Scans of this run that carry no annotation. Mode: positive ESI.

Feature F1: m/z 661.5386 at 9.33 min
mz:661.5422 ab:1.000
mz:462.3680 ab:0.090
mz:461.3663 ab:0.125

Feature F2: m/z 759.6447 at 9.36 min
mz:759.6467 ab:1.000
mz:574.4905 ab:0.065
mz:573.4869 ab:0.101

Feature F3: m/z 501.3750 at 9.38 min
mz:501.3756 ab:1.000

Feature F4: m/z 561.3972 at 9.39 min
mz:561.3970 ab:1.000
mz:559.4785 ab:0.034
mz:559.3840 ab:0.079
mz:282.2771 ab:0.040

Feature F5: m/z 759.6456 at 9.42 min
mz:759.6478 ab:1.000
mz:705.3403 ab:0.008
mz:704.3527 ab:0.013
mz:575.4901 ab:0.009
mz:574.4909 ab:0.032
mz:573.4867 ab:0.068
mz:561.4209 ab:0.017
mz:491.4044 ab:0.018
mz:463.3725 ab:0.010
mz:450.3597 ab:0.013
mz:449.3631 ab:0.034
mz:447.3490 ab:0.011
mz:251.1258 ab:0.008
mz:209.0780 ab:0.007
mz:181.0827 ab:0.008

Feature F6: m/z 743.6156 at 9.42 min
mz:743.6163 ab:1.000
mz:741.6749 ab:0.030
mz:741.5472 ab:0.025
mz:559.4659 ab:0.032
mz:543.4402 ab:0.096
mz:464.3758 ab:0.061
mz:463.3755 ab:0.201
mz:423.1917 ab:0.026
mz:197.0788 ab:0.026
mz:195.0960 ab:0.031

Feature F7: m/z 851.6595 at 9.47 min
mz:851.6583 ab:1.000
mz:849.6429 ab:0.008
mz:848.6296 ab:0.009
mz:421.2600 ab:0.007

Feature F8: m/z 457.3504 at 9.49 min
mz:457.3516 ab:1.000
mz:237.1097 ab:0.049
mz:223.0929 ab:0.053
mz:211.0893 ab:0.047

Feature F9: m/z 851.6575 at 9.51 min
mz:851.6571 ab:1.000
mz:849.4149 ab:0.010
mz:597.4539 ab:0.011

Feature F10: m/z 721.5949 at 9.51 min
mz:721.5931 ab:1.000
mz:719.5801 ab:0.077
mz:718.6009 ab:0.039
mz:607.3882 ab:0.016
mz:522.4213 ab:0.126
mz:521.4177 ab:0.365
mz:521.3618 ab:0.021
mz:240.2304 ab:0.016
mz:237.1154 ab:0.014
mz:183.0628 ab:0.015

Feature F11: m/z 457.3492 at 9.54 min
mz:457.3503 ab:1.000
mz:455.2299 ab:0.046
mz:209.0815 ab:0.073

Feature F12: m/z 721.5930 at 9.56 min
mz:721.5929 ab:1.000
mz:719.5810 ab:0.140
mz:718.6031 ab:0.095
mz:587.5045 ab:0.021
mz:523.4194 ab:0.036
mz:522.4246 ab:0.133
mz:521.4162 ab:0.399
mz:436.3551 ab:0.028
mz:319.1337 ab:0.018
mz:282.2773 ab:0.023
mz:240.2316 ab:0.024

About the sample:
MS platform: maXis
Study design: Synthetic mixtures of acyl esters were made by esterification with fatty acids of different chain lengths and analysed by LC-MS/MS to create reference MS/MS spectra. These spectra support reverse metabolomics searches of public data. No biological comparison is designed.
Material: synthetic acyl ester mixture with fatty acid C12:0
Run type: standard
Method: LC-MS/MS, maXis Q-ToF, positive mode
Project: Synthetic mixtures of acyl esters
